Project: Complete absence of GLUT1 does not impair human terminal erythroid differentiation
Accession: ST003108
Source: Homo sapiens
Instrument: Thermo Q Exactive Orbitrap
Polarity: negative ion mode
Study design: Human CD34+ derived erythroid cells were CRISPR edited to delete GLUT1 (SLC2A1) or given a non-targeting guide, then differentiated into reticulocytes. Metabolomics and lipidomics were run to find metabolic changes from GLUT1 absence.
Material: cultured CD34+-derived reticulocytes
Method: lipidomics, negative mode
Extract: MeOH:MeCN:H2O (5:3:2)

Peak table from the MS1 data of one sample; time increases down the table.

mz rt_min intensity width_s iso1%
925.5982 3.36 3.0e5 5 34
869.5651 3.36 3.0e5 5 46
696.4948 3.36 2.4e5 8 -
878.5924 3.36 2.1e5 5 -
740.5219 3.38 1.7e7 5 -
746.5130 3.38 1.0e7 5 48
824.5809 3.38 3.9e6 5 56
790.5379 3.38 3.5e6 6 49
830.5916 3.38 3.1e6 5 47
800.5811 3.38 2.8e6 4 -
789.6127 3.38 2.7e6 4 -
854.5910 3.38 1.2e6 5 53
367.3578 3.38 9.9e5 5 -
850.5965 3.38 9.9e5 5 50
734.5131 3.38 4.5e5 5 -
829.5753 3.38 3.1e5 8 -
876.6125 3.38 2.2e5 9 -
818.5912 3.40 8.1e7 5 49
722.5128 3.40 3.8e7 4 47
1175.7759 3.40 1.9e7 4 80
772.5283 3.40 6.2e6 5 52
826.5963 3.40 4.2e6 5 -
892.6072 3.40 2.8e6 5 65
852.6119 3.40 2.8e6 4 53
821.5657 3.40 2.8e6 4 46
1173.7607 3.40 2.7e6 5 -
815.6286 3.40 1.4e6 4 49
752.5228 3.40 1.0e6 4 -
900.5945 3.40 1.0e6 5 51
795.5498 3.40 8.8e5 4 80
745.5542 3.40 6.9e5 9 -
828.6105 3.40 6.7e5 8 50
804.5187 3.40 3.6e5 5 -
591.5721 3.40 2.2e5 5 -
748.5281 3.42 3.5e7 4 48
868.6070 3.42 2.1e7 5 55
716.5234 3.42 1.8e7 4 43
1238.7716 3.42 3.6e6 4 82
698.5128 3.42 1.9e6 3 44
1211.7529 3.42 1.4e6 4 -
